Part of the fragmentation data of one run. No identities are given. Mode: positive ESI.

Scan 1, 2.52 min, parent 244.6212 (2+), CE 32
**INTENSE, over 25%** 226.0687	136.0759	221.1032	249.0985	110.0714	235.5880	113.0345
**MODERATE, 5 to 25%** 213.0993	289.0980	261.1002	176.0813	430.1728	124.0374	165.0554	236.0878	215.5914	143.0314	84.0442

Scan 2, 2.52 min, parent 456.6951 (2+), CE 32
**INTENSE, over 25%** 110.0716	456.6937	448.1855	447.6862	276.1432	84.0449	129.1023
**MODERATE, 5 to 25%** 448.6844	258.1376	84.0810	873.3639	101.0710	86.0965	240.1003	230.1384	70.0659	443.2488	679.3266

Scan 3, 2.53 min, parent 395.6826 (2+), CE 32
**INTENSE, over 25%** 129.1022	84.0444	337.1513	373.1721	72.0809	84.0809	262.1395	240.1342	120.0808
**MODERATE, 5 to 25%** 355.1601	102.0551	239.1493	101.0710	134.0448	390.1963	372.1889	181.0611	110.0714

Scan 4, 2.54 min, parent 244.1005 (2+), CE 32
**INTENSE, over 25%** 226.0681	136.0760	249.0985	110.0714	235.5867	221.1086	221.0581
**MODERATE, 5 to 25%** 176.0829	213.0995	430.1678	261.0965	289.0916	86.0962	165.0524	61.0158	182.0818	169.0615	236.0911

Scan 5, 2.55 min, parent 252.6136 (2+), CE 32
**INTENSE, over 25%** 136.0759	249.0982	235.5877	221.1033	110.0717	84.0448	430.1725	286.1514	215.5889	199.0945	176.0823	175.1195
**MODERATE, 5 to 25%** 225.0938	261.1001	108.0450	182.0809	154.0512	165.0559

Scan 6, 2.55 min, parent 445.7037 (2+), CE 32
**INTENSE, over 25%** 437.1923	110.0715	136.0758	436.6995	84.0446	84.0809	129.1023	437.6900	195.0849
**MODERATE, 5 to 25%** 276.1562	363.1710	212.1049	445.7033	102.0552	317.1533	240.0992	167.0887	101.0714

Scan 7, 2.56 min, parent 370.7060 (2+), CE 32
**INTENSE, over 25%** 110.0714	370.7060	86.0965	129.1023
**MODERATE, 5 to 25%** 266.1245	155.0931	314.1657	87.0554	84.0808	362.1942	249.0984	296.6467	305.6521	305.1534	348.1964	212.0969	132.1021	495.2661

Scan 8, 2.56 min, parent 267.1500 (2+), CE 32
**INTENSE, over 25%** 129.1024	244.1295	462.2555	226.1190	357.2134	198.1237
**MODERATE, 5 to 25%** 84.0808	86.0966	260.1964	153.0405	106.0501	339.2015	183.1135	444.2417	110.0705	329.2186	340.1975	347.2279

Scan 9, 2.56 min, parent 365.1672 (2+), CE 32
**INTENSE, over 25%** 70.0652	116.0706	87.0553	501.2412
**MODERATE, 5 to 25%** 88.0392	348.1415	386.2127	184.0705	84.0442	98.0233	70.0286	84.0805	129.1388	212.0646	110.0712	112.0861	581.1982	356.6530

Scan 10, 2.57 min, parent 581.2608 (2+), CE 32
**INTENSE, over 25%** 105.0660	216.0979	129.1022	946.4210	445.2400	581.2606	703.3365	181.0605	186.1236	331.1241
**MODERATE, 5 to 25%** 261.1551	947.4143	532.2724	199.0713	84.0808	370.2145	572.7470	204.1348

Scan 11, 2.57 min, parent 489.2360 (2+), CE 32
**INTENSE, over 25%** 489.2368	110.0715	474.2310
**MODERATE, 5 to 25%** 187.1436	84.0808	175.1192	84.0444	474.7314	394.6278	129.1022	70.0653	173.0926	480.2249	432.7115
**FAINT, up to 5%** 480.7368	112.0871	201.0870	143.0819

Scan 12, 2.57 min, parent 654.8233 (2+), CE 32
**INTENSE, over 25%** 654.8234	129.1023
**MODERATE, 5 to 25%** 646.3192	558.7907	216.0987	559.2900	645.8179	101.0710	186.1249	602.2990
**FAINT, up to 5%** 110.0716	303.1321	171.0789	193.0819	106.0498	901.4798	187.1079	330.1776

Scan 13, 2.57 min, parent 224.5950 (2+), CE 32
**INTENSE, over 25%** 227.0416
**MODERATE, 5 to 25%** 208.0320	206.1027	228.0225	207.0329	229.0053	209.0269	210.0119	188.0916
**FAINT, up to 5%** 156.0775	84.0440

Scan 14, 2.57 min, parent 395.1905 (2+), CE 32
**INTENSE, over 25%** 129.1023	84.0445	337.1503	120.0809	84.0809	72.0808	373.1726	262.1401	240.1352
**MODERATE, 5 to 25%** 110.0714	390.1970	239.1507	102.0551	372.1864	134.0447	226.0768	355.1640	101.0711

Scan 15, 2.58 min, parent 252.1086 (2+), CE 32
**INTENSE, over 25%** 286.1512	84.0445	199.0954	175.1195	211.0966	225.0931	108.0445	234.0975	154.0511	235.5890
**MODERATE, 5 to 25%** 116.0706	207.1117	249.0983	70.0652	304.1601	136.0761	82.0656	85.0288

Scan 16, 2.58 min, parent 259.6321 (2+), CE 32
**INTENSE, over 25%** 304.1621	187.1080	85.0286	99.0442	72.0809	88.0395	127.0865	70.0653
**MODERATE, 5 to 25%** 286.1516	152.0708	201.0766	287.1362	130.0502	242.1134	142.0858	102.0552	403.2287	112.0872

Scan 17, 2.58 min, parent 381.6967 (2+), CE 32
**INTENSE, over 25%** 110.0714
**MODERATE, 5 to 25%** 72.0812	209.1418	88.0399	325.1542	377.1757	334.1516	60.0447	377.4265	352.1661	436.2137	87.0557	164.1181	129.1022	155.0939
**FAINT, up to 5%** 482.0586	479.2278	83.0605

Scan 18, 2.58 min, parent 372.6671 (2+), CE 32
**INTENSE, over 25%** 110.0715	86.0966	129.1022	111.0752
**MODERATE, 5 to 25%** 87.0554	84.0810	70.0653	363.6977	120.0810	116.0709	267.1283	315.6710	155.0934	87.1000	266.1226	130.1060	306.6592	298.1549

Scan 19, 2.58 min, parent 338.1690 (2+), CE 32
**INTENSE, over 25%** 129.1024	258.1449	84.0445	72.0810	147.1128	84.0810	181.0613	130.0867	227.0669	275.1710	355.1617	257.1607	431.2617	101.0711	102.0549	338.1725
**MODERATE, 5 to 25%** 199.0722	240.1333

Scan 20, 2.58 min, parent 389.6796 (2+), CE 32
**INTENSE, over 25%** 389.6799	333.1378	311.1243	367.6667
**MODERATE, 5 to 25%** 86.0964	253.6112	302.6120	168.0631	110.0717	245.0995	244.0795	244.6053	333.6393	293.6052	368.1691	311.6258	266.6184	237.1005

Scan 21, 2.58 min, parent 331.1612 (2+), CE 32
**INTENSE, over 25%** 129.1024	72.0809	226.1185	84.0446	70.0289	373.1745	240.1345	183.1135	84.0808	102.0553
**MODERATE, 5 to 25%** 331.1577	262.1390	372.1912	239.1500	145.0609	390.2004	321.6782	70.0651

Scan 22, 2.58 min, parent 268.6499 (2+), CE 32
**INTENSE, over 25%** 182.0814	165.0549	136.0772	223.1079	60.0447
**MODERATE, 5 to 25%** 251.1019	129.1025	261.1558	86.0964	110.0717
**FAINT, up to 5%** 84.0809	230.1380	178.0865	198.1132

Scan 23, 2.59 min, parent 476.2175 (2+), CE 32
**INTENSE, over 25%** 326.1234	458.1657	308.1130
**MODERATE, 5 to 25%** 337.1505	280.1175	72.0809	84.0445	129.1022	182.0811	355.1630	165.0549	534.2427	210.1162	110.0716	102.0550	136.0759	84.0814	406.1859

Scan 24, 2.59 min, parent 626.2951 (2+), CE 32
**INTENSE, over 25%** 604.3015	604.7989
**MODERATE, 5 to 25%** 110.0717	595.7889	626.2955	158.0925	431.2734	568.3311
**FAINT, up to 5%** 582.7811

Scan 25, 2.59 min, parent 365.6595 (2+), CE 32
**INTENSE, over 25%** 70.0653	116.0708	87.0554
**MODERATE, 5 to 25%** 88.0395	501.2356	84.0809	70.0289	386.2117	348.1473	129.1382	184.0728	98.0237	110.0716	112.1123	339.6291	196.0616	255.1113	615.2672

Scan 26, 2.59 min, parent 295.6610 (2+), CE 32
**INTENSE, over 25%** 277.1475	106.0500	129.1024	259.1371	231.1424	86.0965	84.0446
**MODERATE, 5 to 25%** 60.0447	226.1199	220.1374	278.1505	84.0809	337.1523	467.2610	69.0699	102.0550	249.1533	213.1317

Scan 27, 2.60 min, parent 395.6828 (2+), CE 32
**INTENSE, over 25%** 129.1025	84.0446	337.1506	373.1727	72.0809	84.0808	240.1342	262.1392
**MODERATE, 5 to 25%** 120.0811	102.0550	101.0711	390.2008	239.1511	110.0715	355.1631	134.0448	226.0762	372.1859

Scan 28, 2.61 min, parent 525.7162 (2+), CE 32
**INTENSE, over 25%** 110.0714	525.7170	209.1398
**MODERATE, 5 to 25%** 237.1346	164.1183	452.6812	253.0931	814.2977
**FAINT, up to 5%** 138.0663

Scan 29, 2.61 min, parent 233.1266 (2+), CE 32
**INTENSE, over 25%** 120.0810
**MODERATE, 5 to 25%** 129.1024	318.1771	147.1132	84.0808	130.0858	187.1078	226.1183	118.0861	121.0836	103.0537
**FAINT, up to 5%** 152.0709	127.0507

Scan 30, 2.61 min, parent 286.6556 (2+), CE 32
**INTENSE, over 25%** 106.0501	129.1022	60.0447	86.0966	70.0654	226.1198
**MODERATE, 5 to 25%** 84.0808	157.1086	84.0447	196.0937	112.0875	337.1501	467.2620	69.0701	220.1383	227.1023	354.1791	88.0395

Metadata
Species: Homo sapiens
Acquired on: Thermo Q Exactive HF-X Orbitrap
Preparation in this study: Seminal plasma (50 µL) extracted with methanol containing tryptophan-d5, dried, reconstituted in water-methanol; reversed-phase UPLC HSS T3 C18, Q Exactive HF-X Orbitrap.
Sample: clinical group: low semen quality; birth outcome: Not-live birth; material: seminal plasma; chromatography: Reversed phase; Acquity UPLC HSS T3 C18 (100 x 2.1mm, 1.8um); seminal quality: LSQ
Data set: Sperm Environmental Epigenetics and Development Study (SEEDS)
